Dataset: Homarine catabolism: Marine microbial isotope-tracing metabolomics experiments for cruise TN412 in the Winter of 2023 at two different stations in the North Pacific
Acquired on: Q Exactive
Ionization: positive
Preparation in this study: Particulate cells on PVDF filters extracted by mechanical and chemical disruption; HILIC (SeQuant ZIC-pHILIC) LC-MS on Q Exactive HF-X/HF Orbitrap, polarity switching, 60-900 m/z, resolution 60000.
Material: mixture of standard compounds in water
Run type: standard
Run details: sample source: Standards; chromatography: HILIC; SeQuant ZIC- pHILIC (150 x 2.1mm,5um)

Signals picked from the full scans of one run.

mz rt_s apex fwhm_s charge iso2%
85.077 275 1.9e5 5 - -
128.082 275 1.9e5 4 - -
102.067 275 1.8e5 5 - -
151.098 275 1.8e5 4 - -
126.066 275 1.4e5 4 - -
103.087 275 1.4e5 9 - -
152.082 275 1.3e5 3 - -
136.087 275 1.3e5 5 - -
154.097 275 1.2e5 5 - -
167.093 275 1.2e5 4 - -
114.066 275 1.2e5 5 - -
179.093 275 1.1e5 6 - -
149.082 275 1.1e5 5 - -
115.087 275 1.1e5 5 - -
138.066 275 9.8e4 5 - -
139.098 275 9.7e4 5 - -
142.097 275 9.7e4 5 - -
116.082 275 9.0e4 6 - -
108.056 275 8.7e4 4 - -
156.077 275 8.6e4 5 - -
138.103 275 8.1e4 6 - -
123.067 275 7.9e4 4 - -
99.092 275 7.7e4 5 - -
131.082 275 7.6e4 5 - -
148.087 275 6.0e4 12 - -
111.067 275 5.8e4 16 - -
99.067 275 5.8e4 3 - -
129.066 275 5.0e4 16 - -
71.061 275 4.6e4 10 - -
121.076 275 4.4e4 11 - -
135.067 275 4.1e4 7 - -
85.040 275 4.0e4 7 - -
130.086 275 3.8e4 31 - -
107.061 275 3.3e4 10 - -
88.051 275 2.9e4 40 - -
151.087 275 2.9e4 14 - -
145.097 275 2.5e4 11 - -
197.129 276 2.6e4 11 - -
112.421 277 5.9e4 10 - -
158.154 277 2.9e4 18 - -
114.113 277 2.9e4 6 - -
334.310 277 2.5e4 6 - -
112.062 278 4.6e4 12 - -
176.035 278 2.9e4 28 - -
125.038 278 2.4e4 22 - -
152.071 279 3.6e4 17 - -
282.030 279 2.8e4 38 - -
335.158 279 2.7e4 7 - -
110.097 280 8.9e4 234 - -
142.123 280 3.8e4 28 - -
244.263 280 2.7e4 14 - -
97.040 281 5.2e4 28 - -
436.342 281 3.7e4 28 - -
163.075 281 3.2e4 34 - -
302.305 281 2.7e4 12 - -
89.080 281 2.5e4 15 - -
227.212 282 2.8e4 20 - -
399.109 283 5.1e4 30 - -
420.146 283 4.5e4 67 - -
77.039 283 3.5e4 63 - -
392.287 284 3.3e4 18 - -
122.097 285 3.4e4 6 - -
106.053 285 2.7e4 11 - -
352.072 286 3.8e4 7 - -
89.060 286 3.6e4 7 - -
355.368 286 2.6e4 8 - -
150.027 286 2.6e4 9 - -
112.076 286 2.5e4 8 - -
213.094 287 3.6e4 22 - -
498.049 288 6.7e4 23 - -
285.098 288 3.3e4 10 - -
366.063 289 1.0e5 26 - -
369.135 289 3.4e4 29 - -
128.082 290 2.4e5 5 - -
89.071 290 2.3e5 4 - -
111.056 290 2.3e5 4 - -
127.087 290 2.3e5 4 - -
109.076 290 2.1e5 4 - -
108.056 290 2.1e5 6 - -
138.103 290 2.1e5 4 - -
168.113 290 1.9e5 5 - -
156.077 290 1.9e5 5 - -
114.066 290 1.9e5 4 - -
100.051 290 1.8e5 4 - -
115.087 290 1.8e5 4 - -
131.082 290 1.6e5 6 - -
153.077 290 1.6e5 7 - -
87.092 290 1.5e5 5 - -
232.119 290 1.4e5 5 - -
142.097 290 1.2e5 5 - -
195.123 290 1.2e5 5 - -
195.088 290 1.2e5 5 - -
100.040 290 1.1e5 5 - -
96.056 290 1.1e5 4 - -
129.066 290 1.1e5 21 - -
236.114 290 1.0e5 7 - -
144.077 290 9.9e4 6 - -
139.087 290 9.1e4 5 - -
99.092 290 8.0e4 5 - -
71.061 290 7.3e4 3 - -
262.143 290 6.8e4 8 - -
141.051 290 6.7e4 7 - -
100.087 290 6.4e4 5 - -
107.061 290 6.3e4 4 - -
141.102 290 6.2e4 7 - -
69.045 290 5.8e4 10 - -
157.097 290 5.4e4 23 - -
228.123 290 5.2e4 23 - -
257.153 290 5.1e4 17 - -
117.102 290 4.7e4 74 - -
226.053 290 2.9e4 15 - -
72.045 290 2.7e4 17 - -
418.946 291 6.9e4 15 - -
88.051 291 3.8e4 5 - -
520.355 291 3.8e4 11 - -
332.186 291 2.6e4 8 - -
68.050 292 6.5e4 31 - -
461.181 292 5.0e4 15 - -
260.023 292 3.6e4 8 - -
207.017 292 3.3e4 14 - -
91.042 292 2.7e4 28 - -
356.188 293 1.9e5 11 1 14
480.195 293 1.2e5 16 - -
196.001 293 3.8e4 16 - -
286.960 294 2.3e5 18 - -
86.097 294 1.0e5 69 - -
93.045 294 4.2e4 15 - -
340.267 294 4.0e4 14 - -
424.263 294 3.3e4 47 - -
109.102 294 3.1e4 5 - -
255.068 294 2.9e4 7 - -
266.007 294 2.7e4 6 - -
164.136 294 2.5e4 5 - -
130.050 295 9.6e4 28 - -
257.267 295 4.1e4 4 - -
288.956 295 3.4e4 7 - -
158.081 295 3.3e4 33 - -
645.205 296 1.2e5 11 - -
201.127 296 8.6e4 7 - -
264.979 296 6.9e4 16 - -
112.050 296 6.2e4 8 - -
506.236 296 5.3e4 8 - -
128.038 296 4.4e4 6 - -
358.233 297 5.6e4 8 - -
481.187 297 4.5e4 12 - -
199.181 297 3.5e4 7 - -
168.069 297 2.9e4 8 - -
133.069 298 3.5e4 5 - -
423.166 298 3.4e4 6 - -
564.144 298 6.2e4 36 - -
285.200 298 5.0e4 27 - -
140.082 299 2.3e5 4 - -
136.087 299 1.4e5 4 - -
151.098 299 1.4e5 5 - -
111.092 299 1.3e5 6 - -
126.066 299 1.1e5 4 - -
123.067 299 7.2e4 5 - -
195.088 299 4.9e4 5 - -
372.078 299 3.2e4 12 - -
785.180 300 4.4e4 17 - -
139.988 300 3.3e4 26 - -
158.154 300 3.2e4 8 - -
550.932 300 2.8e4 10 - -
119.035 301 9.9e4 31 - -
271.112 302 3.8e4 32 - -
897.988 302 3.2e4 26 - -
84.045 302 3.0e4 12 - -
73.065 302 2.8e4 13 - -
282.030 302 2.8e4 10 - -
139.050 302 2.7e4 9 - -
256.263 303 2.2e5 44 - -
267.120 303 4.5e4 24 - -
194.967 303 3.7e4 14 - -
109.101 303 3.4e4 6 - -
362.092 304 4.5e4 62 - -
279.159 304 4.0e4 29 - -
152.047 305 4.4e4 6 - -
127.073 306 7.6e4 76 - -
97.089 306 6.5e4 21 - -
266.967 307 4.3e4 25 - -
108.056 307 2.8e4 11 - -
112.421 308 4.8e4 7 - -
269.248 308 4.3e4 26 - -
227.200 308 3.8e4 11 - -
195.088 308 2.8e4 6 - -
128.954 308 1.8e5 13 - -
290.086 308 1.1e5 13 - -
176.029 308 1.1e5 26 - -
284.295 308 7.5e4 11 - -
336.326 308 7.5e4 103 - -
114.055 308 5.5e4 36 - -
199.180 308 3.3e4 5 - -
240.170 308 2.4e4 7 - -
540.066 309 3.8e4 24 - -
126.091 309 3.7e4 24 - -
519.087 310 6.0e4 27 - -
365.207 310 5.1e4 28 - -
405.200 310 3.9e4 5 - -
106.053 310 3.3e4 5 - -
176.092 311 1.5e5 24 - -
257.267 311 4.0e4 42 - -
172.097 312 2.6e4 43 - -
358.234 312 2.6e4 9 - -
112.421 313 5.4e4 5 - -
313.143 313 4.3e4 47 - -
153.139 314 4.7e4 72 - -
137.065 315 2.1e5 35 - -
172.883 315 2.0e5 12 - -
383.971 315 8.1e4 12 - -
137.059 315 7.7e4 32 - -
133.069 315 4.8e4 28 - -
415.211 315 3.2e4 17 - -
177.055 316 5.4e4 59 - -
215.088 316 3.7e4 36 - -
75.100 317 4.0e4 17 - -
124.030 317 3.1e4 6 - -
91.042 317 2.7e4 10 - -
152.082 319 2.3e5 5 - -
111.056 319 2.2e5 4 - -
138.066 319 1.9e5 4 - -
114.066 319 1.8e5 5 - -
153.077 319 1.6e5 5 - -
195.123 319 1.5e5 4 - -
127.087 319 1.4e5 4 - -
99.092 319 1.1e5 4 - -
100.051 319 1.1e5 5 - -
96.081 319 1.1e5 83 - -
115.087 319 1.0e5 5 - -
195.088 319 9.7e4 4 - -
236.113 319 8.7e4 8 - -
87.092 319 7.3e4 4 - -
141.102 319 6.4e4 5 - -
217.107 319 5.8e4 12 - -
111.067 319 5.7e4 63 - -
93.045 319 5.3e4 6 - -
230.140 319 4.7e4 12 - -
117.102 319 4.5e4 67 - -
139.050 319 4.3e4 15 - -
316.188 319 3.1e4 8 - -
104.037 319 2.7e4 9 - -
191.111 319 2.6e4 13 - -
329.280 319 4.4e4 18 - -
127.073 320 8.0e4 15 - -
212.074 321 5.8e4 5 - -
139.988 321 3.3e4 6 - -
141.051 321 3.1e4 49 - -
208.170 321 3.0e4 20 - -
241.003 322 5.0e4 59 - -
163.075 322 3.0e4 8 - -
335.978 323 4.0e4 26 - -
66.034 323 3.3e4 20 - -
112.175 324 7.3e4 8 - -
313.996 324 6.5e4 64 - -
112.051 324 6.0e4 15 - -
207.018 324 3.4e4 58 - -
114.119 325 1.8e5 206 - -
65.027 325 2.8e4 9 - -
107.967 326 5.8e4 8 - -
91.042 326 3.1e4 43 - -
107.071 327 4.4e4 56 - -
384.403 327 3.5e4 6 - -
217.089 327 2.8e4 43 - -
114.113 327 2.7e4 6 - -
445.165 327 2.6e4 7 - -
228.232 328 5.4e4 14 - -
300.201 328 3.0e4 6 - -
310.310 328 2.9e4 8 - -
415.211 328 2.7e4 17 - -
319.055 329 4.3e4 9 - -
334.310 329 3.6e4 6 - -
146.081 329 2.6e4 16 - -
106.066 329 4.4e4 7 - -
123.067 330 1.2e5 7 - -
175.098 330 6.8e4 7 - -
420.145 330 3.5e4 23 - -
212.033 330 3.4e4 14 - -
139.123 330 3.1e4 24 - -
141.113 330 2.6e4 18 - -
142.086 331 6.9e4 60 - -
112.421 331 5.2e4 15 - -
125.038 331 2.6e4 11 - -
84.081 331 2.6e4 10 - -
112.421 332 6.4e4 16 - -
130.086 332 4.1e4 70 - -
157.097 332 3.7e4 41 - -
82.053 332 2.8e4 34 - -
142.123 332 2.6e4 11 - -
104.037 332 2.5e4 4 - -
151.098 333 2.2e5 4 - -
154.097 333 1.7e5 8 - -
163.098 333 1.6e5 7 - -
126.066 333 1.6e5 7 - -
139.098 333 1.5e5 8 - -
179.093 333 1.4e5 6 - -
149.082 333 1.3e5 8 - -
128.082 333 1.3e5 7 - -
109.076 333 1.3e5 4 - -
152.082 333 1.3e5 7 - -
155.093 333 1.2e5 5 - -
138.066 333 1.2e5 7 - -
164.093 333 1.1e5 6 - -
167.093 333 1.0e5 12 - -
126.103 333 1.0e5 5 - -
100.051 333 1.0e5 5 - -
114.066 333 1.0e5 7 - -
181.108 333 1.0e5 8 - -
108.056 333 9.8e4 8 - -
99.092 333 9.1e4 5 - -
138.103 333 8.7e4 8 - -
142.097 333 8.6e4 9 - -
115.087 333 8.4e4 7 - -
99.067 333 8.2e4 6 - -
208.119 333 8.1e4 6 - -
141.077 333 8.0e4 6 - -
96.056 333 7.9e4 6 - -
156.077 333 6.9e4 7 - -
148.087 333 6.2e4 7 - -
195.088 333 6.0e4 16 - -
100.087 333 5.1e4 7 - -
236.113 333 4.8e4 13 - -
172.108 333 4.1e4 7 - -
72.045 333 3.0e4 36 - -
85.040 333 3.0e4 13 - -
208.128 333 2.8e4 19 - -
125.090 335 3.6e4 12 - -
122.097 336 3.3e4 21 - -
199.169 336 3.2e4 48 - -
108.081 336 2.7e4 20 - -
288.290 336 2.6e4 7 - -
401.247 336 2.5e4 6 - -
109.102 336 2.4e4 15 - -
112.051 337 5.9e4 7 - -
158.154 339 3.0e4 41 - -
266.007 339 2.6e4 22 - -
226.053 339 2.6e4 6 - -
185.059 340 4.8e4 13 - -
259.148 340 4.0e4 57 - -
223.977 340 1.8e5 249 - -
423.183 340 3.6e4 36 - -
67.042 340 3.2e4 37 - -
227.212 340 3.0e4 20 - -
424.263 340 2.9e4 15 - -
401.004 341 1.7e5 19 - -
379.022 341 1.2e5 17 - -
357.040 341 5.7e4 14 - -
590.011 341 4.3e4 16 - -
342.202 341 4.0e4 29 - -
392.287 341 3.5e4 61 - -
355.368 341 3.0e4 16 - -
302.305 341 2.8e4 9 - -
474.201 341 2.7e4 12 - -
354.051 342 2.2e5 45 - -
423.084 342 9.4e4 30 - -
612.091 342 4.3e4 23 - -
285.200 342 3.9e4 21 - -
384.403 342 2.9e4 21 - -
315.158 343 3.5e4 24 - -
358.234 343 3.2e4 31 - -
401.102 344 5.3e4 27 - -
243.207 344 3.0e4 22 - -
340.268 344 2.8e4 11 - -
292.014 345 1.6e5 99 - -
257.152 345 4.6e4 14 - -
357.098 346 3.6e4 36 - -
282.030 347 3.1e4 50 - -
193.134 348 8.0e4 147 - -
98.985 348 4.4e4 32 - -
65.027 348 2.4e4 21 - -
213.094 349 3.8e4 41 - -
401.248 349 2.7e4 19 - -
300.192 349 2.6e4 21 - -
144.065 350 1.8e5 40 - -
399.109 350 5.8e4 25 - -
343.295 350 5.6e4 42 - -
245.150 350 2.7e4 16 - -
168.069 351 2.8e4 17 - -
112.062 352 5.8e4 16 - -
132.102 352 4.1e4 145 - -
112.050 352 3.7e4 9 - -
179.093 352 8.8e4 9 - -
154.097 352 7.0e4 5 - -
163.098 352 6.9e4 6 - -
123.067 352 6.9e4 6 - -
164.093 352 6.3e4 5 - -
149.082 352 5.9e4 11 - -
148.087 352 4.7e4 16 - -
96.056 352 4.3e4 21 - -
156.077 352 4.0e4 7 - -
85.040 352 3.7e4 4 - -
141.102 352 3.2e4 19 - -
66.034 353 3.0e4 14 - -
77.039 353 2.5e4 37 - -
69.045 354 3.8e4 8 - -
332.185 354 3.0e4 12 - -
127.073 355 7.5e4 25 - -
139.988 355 3.5e4 37 - -
227.212 355 3.2e4 7 - -
109.101 355 2.8e4 14 - -
208.170 355 2.7e4 23 - -
234.185 356 5.3e4 40 - -
